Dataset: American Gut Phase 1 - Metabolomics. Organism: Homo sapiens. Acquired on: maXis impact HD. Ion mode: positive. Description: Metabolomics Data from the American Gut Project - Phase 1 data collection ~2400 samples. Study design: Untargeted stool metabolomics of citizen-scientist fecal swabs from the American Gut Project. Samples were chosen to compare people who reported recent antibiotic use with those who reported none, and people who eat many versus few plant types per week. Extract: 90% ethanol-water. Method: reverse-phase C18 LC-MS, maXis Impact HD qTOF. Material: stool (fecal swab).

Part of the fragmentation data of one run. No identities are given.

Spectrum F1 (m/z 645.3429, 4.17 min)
small, below 15% at m/z 89.062, 92.927, 138.093, 168.067, 169.097, 177.111, 199.125, 221.139, 233.161, 260.124, 299.139, 316.123, 316.852, 340.209, 342.151, 347.125, 348.129, 350.139, 375.141, 400.229, 433.227, 466.284, 501.231, 625.331, 626.328, 631.400.
medium, 15-50% at m/z 133.084, 181.103, 305.181, 500.230, 609.325, 627.342, 642.326, 643.309, 645.343.
large, above 50% of base peak at m/z 180.102.

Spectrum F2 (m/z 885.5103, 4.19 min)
small, below 15% at m/z 83.051, 124.082, 131.090, 133.087, 151.104, 194.029, 205.127, 247.142, 299.135, 376.194, 377.043, 377.205, 416.268, 436.220, 451.113, 502.287, 509.255, 510.224, 510.263, 523.078, 561.305, 633.320, 634.341, 636.355, 724.986, 760.426, 761.418, 815.660, 819.280, 840.816, 874.491, 881.485.
medium, 15-50% at m/z 343.163, 635.344, 883.498.
large, above 50% of base peak at m/z 885.516.

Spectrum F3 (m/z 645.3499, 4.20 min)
small, below 15% at m/z 126.091, 150.079, 159.098, 164.110, 177.111, 181.105, 182.113, 210.039, 221.146, 271.118, 275.137, 299.147, 302.152, 303.168, 306.198, 329.148, 357.186, 375.155, 375.191, 397.245, 429.155, 435.207, 461.250, 479.255, 500.216, 502.251, 523.178, 609.323, 627.345, 628.352, 635.681, 642.316.
medium, 15-50% at m/z 305.187, 643.325, 645.346.
large, above 50% of base peak at m/z 180.102.

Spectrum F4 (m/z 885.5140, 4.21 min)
small, below 15% at m/z 125.061, 147.082, 155.090, 194.026, 207.123, 209.134, 211.141, 212.159, 223.129, 283.142, 297.166, 308.190, 311.101, 340.187, 344.163, 398.205, 421.236, 466.225, 502.297, 509.251, 510.264, 561.311, 562.321, 635.342, 636.353, 700.325, 759.424, 761.445, 761.860, 762.425, 806.942, 864.331.
medium, 15-50% at m/z 343.166, 760.426, 883.491.
large, above 50% of base peak at m/z 885.511.

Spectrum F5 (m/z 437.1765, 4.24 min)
small, below 15% at m/z 89.057, 95.078, 98.062, 121.064, 129.090, 173.131, 176.107, 191.111, 193.088, 194.154, 198.106, 202.122, 207.201, 236.134, 256.125, 258.106, 265.161, 295.164, 363.050, 365.246, 366.735, 371.130, 374.274, 385.234, 394.167, 417.199, 421.266, 423.245, 435.255.
medium, 15-50% at m/z 133.101, 175.113, 183.139, 246.077, 317.142, 377.156.
large, above 50% of base peak at m/z 437.183.

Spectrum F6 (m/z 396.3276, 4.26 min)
small, below 15% at m/z 90.060, 95.086, 121.077, 145.032, 150.103, 165.128, 166.059, 167.006, 185.143, 193.119, 203.179, 219.877, 222.134, 225.059, 239.149, 246.143, 246.995, 262.146, 275.213, 297.232, 303.194, 305.157, 311.027, 324.194, 350.275, 350.705, 357.168, 358.234, 359.193, 362.656, 369.990, 380.196, 381.235, 387.987, 394.311.
large, above 50% of base peak at m/z 396.330.

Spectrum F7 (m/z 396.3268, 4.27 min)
small, below 15% at m/z 81.071, 94.062, 123.116, 125.034, 179.102, 182.050, 191.094, 194.100, 195.114, 206.186, 219.170, 222.130, 223.111, 229.143, 250.115, 256.084, 257.091, 259.170, 271.203, 274.146, 276.134, 276.175, 279.146, 295.063, 297.176, 308.117, 320.214, 332.158, 359.257, 363.218, 363.308, 367.215, 377.299, 386.116, 394.304.
large, above 50% of base peak at m/z 396.326.

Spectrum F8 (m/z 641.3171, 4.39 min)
small, below 15% at m/z 89.059, 119.083, 124.075, 146.096, 164.105, 177.109, 192.100, 204.100, 214.147, 223.108, 224.094, 242.140, 243.145, 257.129, 275.182, 283.172, 302.152, 303.173, 328.140, 357.182, 359.151, 430.168, 431.170, 432.198, 565.265, 625.324, 633.808, 638.361, 639.276.
medium, 15-50% at m/z 133.085, 301.153, 329.153, 429.165, 517.241.
large, above 50% of base peak at m/z 516.234, 641.315.

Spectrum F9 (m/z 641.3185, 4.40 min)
small, below 15% at m/z 133.086, 177.111, 199.128, 223.105, 224.090, 243.151, 257.125, 302.160, 303.132, 329.147, 401.169, 429.163, 430.169, 431.183, 639.305.
medium, 15-50% at m/z 301.153, 517.239.
large, above 50% of base peak at m/z 516.234, 641.320.

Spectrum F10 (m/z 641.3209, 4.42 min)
small, below 15% at m/z 89.059, 121.065, 133.084, 202.104, 217.117, 223.114, 224.092, 231.095, 258.129, 283.110, 288.148, 294.202, 300.152, 303.127, 303.166, 328.143, 329.155, 344.964, 345.192, 356.194, 399.208, 401.174, 416.218, 432.178, 480.212, 498.229, 518.239, 612.243, 637.392.
medium, 15-50% at m/z 301.155, 302.172, 429.168, 431.180, 517.237.
large, above 50% of base peak at m/z 516.232, 641.318.

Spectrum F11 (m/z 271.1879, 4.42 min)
small, below 15% at m/z 84.075, 128.000, 145.096, 187.225, 194.080, 226.112, 233.068, 254.106, 254.165.
medium, 15-50% at m/z 87.041, 186.091, 186.219, 197.131, 242.093, 247.078.
large, above 50% of base peak at m/z 271.187.

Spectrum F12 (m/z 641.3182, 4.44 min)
small, below 15% at m/z 79.056, 97.064, 112.887, 134.060, 166.095, 180.099, 221.132, 227.118, 230.149, 273.160, 303.138, 321.192, 323.169, 328.139, 335.119, 356.172, 385.174, 413.181, 565.732, 617.811, 630.357.
medium, 15-50% at m/z 89.057, 99.044, 147.064, 397.226, 429.165, 430.174, 431.184, 454.224, 517.228, 637.367, 639.295.
large, above 50% of base peak at m/z 133.087, 301.156, 516.233, 641.323.

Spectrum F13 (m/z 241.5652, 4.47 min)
small, below 15% at m/z 97.994, 121.064, 126.059, 142.106, 142.155, 148.034, 149.033, 153.109, 167.054, 173.070, 176.026, 180.046, 186.085, 187.065, 189.074, 192.025, 205.045, 211.086, 224.006, 228.051.
medium, 15-50% at m/z 112.019, 119.019, 142.036, 207.056.
large, above 50% of base peak at m/z 142.069, 188.074, 190.034.

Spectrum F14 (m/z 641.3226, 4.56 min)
small, below 15% at m/z 87.043, 133.085, 166.088, 168.104, 199.129, 227.118, 227.148, 227.192, 229.158, 239.151, 243.160, 257.128, 289.154, 297.162, 299.134, 302.167, 303.167, 328.141, 353.156, 368.037, 378.846, 431.195, 433.193, 453.352, 459.277, 508.960, 639.055, 639.288, 639.349.
medium, 15-50% at m/z 89.059, 177.111, 301.152, 429.167, 517.242.
large, above 50% of base peak at m/z 516.235, 641.313.

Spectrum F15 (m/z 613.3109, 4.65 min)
small, below 15% at m/z 101.062, 102.068, 121.099, 124.089, 133.081, 137.064, 179.036, 183.135, 229.048, 265.155, 282.129, 295.191, 308.185, 351.812, 416.331, 452.208, 469.248, 471.195, 485.299, 490.320, 521.286, 562.818, 594.390, 601.827, 610.784.
medium, 15-50% at m/z 89.062, 164.108, 244.148, 286.240, 471.220, 596.309, 611.338, 613.312.
large, above 50% of base peak at m/z 285.244, 470.219, 595.306.

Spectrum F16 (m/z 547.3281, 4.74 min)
small, below 15% at m/z 81.068, 89.057, 134.103, 148.064, 155.099, 177.111, 199.122, 213.125, 225.141, 256.155, 257.160, 271.142, 283.146, 305.157, 318.167, 319.161, 325.159, 333.186, 349.230, 360.255, 362.220, 371.216, 377.185, 410.250, 422.163, 425.263, 467.558, 499.134, 511.464, 529.308, 544.333, 545.324.
medium, 15-50% at m/z 255.148, 423.244.
large, above 50% of base peak at m/z 422.242, 547.332.

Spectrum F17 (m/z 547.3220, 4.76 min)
small, below 15% at m/z 117.087, 123.079, 133.085, 147.954, 168.067, 177.107, 197.154, 198.120, 226.107, 227.156, 229.166, 235.112, 237.072, 245.143, 256.153, 257.164, 279.230, 335.177, 338.220, 362.223, 367.125, 391.249, 421.229, 423.222, 424.251, 483.270, 505.140, 506.249, 525.840, 544.112, 544.327.
medium, 15-50% at m/z 255.148, 423.257, 545.333.
large, above 50% of base peak at m/z 422.242, 547.327.

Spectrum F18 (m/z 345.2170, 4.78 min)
small, below 15% at m/z 110.106, 124.062, 125.094, 131.083, 132.067, 146.057, 147.056, 156.175, 158.053, 160.078, 162.054, 169.089, 179.083, 180.100, 184.074, 185.067, 199.086, 200.044, 201.068, 203.061, 206.067, 216.061, 219.074, 227.122, 242.115, 258.168, 283.221, 284.204, 286.201, 322.137, 326.156, 328.841, 330.076, 343.210.
medium, 15-50% at m/z 285.197.
large, above 50% of base peak at m/z 345.216.

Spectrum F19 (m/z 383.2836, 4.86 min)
small, below 15% at m/z 172.142, 365.255.
large, above 50% of base peak at m/z 171.138.

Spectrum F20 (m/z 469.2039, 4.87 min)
small, below 15% at m/z 85.066, 93.072, 99.078, 119.082, 133.061, 148.120, 171.127, 197.125, 199.134, 213.102, 219.133, 229.097, 241.181, 249.170, 289.152, 297.100, 313.153, 329.197, 349.156, 349.210, 375.256, 383.249, 408.215, 409.185, 410.106, 431.284, 433.233, 435.297, 451.304, 452.268, 465.012, 466.174, 467.269.
medium, 15-50% at m/z 147.116, 467.222.
large, above 50% of base peak at m/z 469.208.

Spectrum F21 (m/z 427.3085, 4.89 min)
small, below 15% at m/z 172.141, 410.277.
medium, 15-50% at m/z 409.280.
large, above 50% of base peak at m/z 171.138.

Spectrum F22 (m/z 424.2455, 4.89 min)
small, below 15% at m/z 172.143.
medium, 15-50% at m/z 409.283.
large, above 50% of base peak at m/z 171.138.

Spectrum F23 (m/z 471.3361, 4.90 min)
small, below 15% at m/z 172.141, 177.110, 454.314, 469.206.
medium, 15-50% at m/z 453.304.
large, above 50% of base peak at m/z 171.137.

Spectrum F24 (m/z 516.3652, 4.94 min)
small, below 15% at m/z 89.058, 133.085, 172.142, 498.333.
medium, 15-50% at m/z 497.331, 514.357.
large, above 50% of base peak at m/z 171.137.

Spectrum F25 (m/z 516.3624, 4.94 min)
small, below 15% at m/z 133.085, 172.142, 498.336.
medium, 15-50% at m/z 497.332, 514.359.
large, above 50% of base peak at m/z 171.138.

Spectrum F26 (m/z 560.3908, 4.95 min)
small, below 15% at m/z 89.059, 133.085, 172.142, 542.367.
medium, 15-50% at m/z 541.359, 558.386.
large, above 50% of base peak at m/z 171.137.

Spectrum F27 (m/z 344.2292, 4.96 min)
small, below 15% at m/z 122.067, 133.066, 135.080, 136.117, 147.080, 161.097, 161.131, 173.095, 217.156, 235.169, 267.174, 270.192, 298.226, 307.202, 326.214, 344.230.
medium, 15-50% at m/z 135.115, 163.148, 269.191, 297.222, 325.214.
large, above 50% of base peak at m/z 121.065.

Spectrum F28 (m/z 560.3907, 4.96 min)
small, below 15% at m/z 89.059, 133.085, 172.141, 177.113, 542.363.
medium, 15-50% at m/z 541.358, 558.385.
large, above 50% of base peak at m/z 171.138.

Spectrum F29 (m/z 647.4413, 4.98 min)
small, below 15% at m/z 89.059, 133.086, 172.142, 177.112, 629.410.
medium, 15-50% at m/z 647.441.
large, above 50% of base peak at m/z 171.138.

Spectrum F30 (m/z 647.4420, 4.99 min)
small, below 15% at m/z 89.059, 133.084, 172.142, 629.409.
medium, 15-50% at m/z 647.440.
large, above 50% of base peak at m/z 171.138.
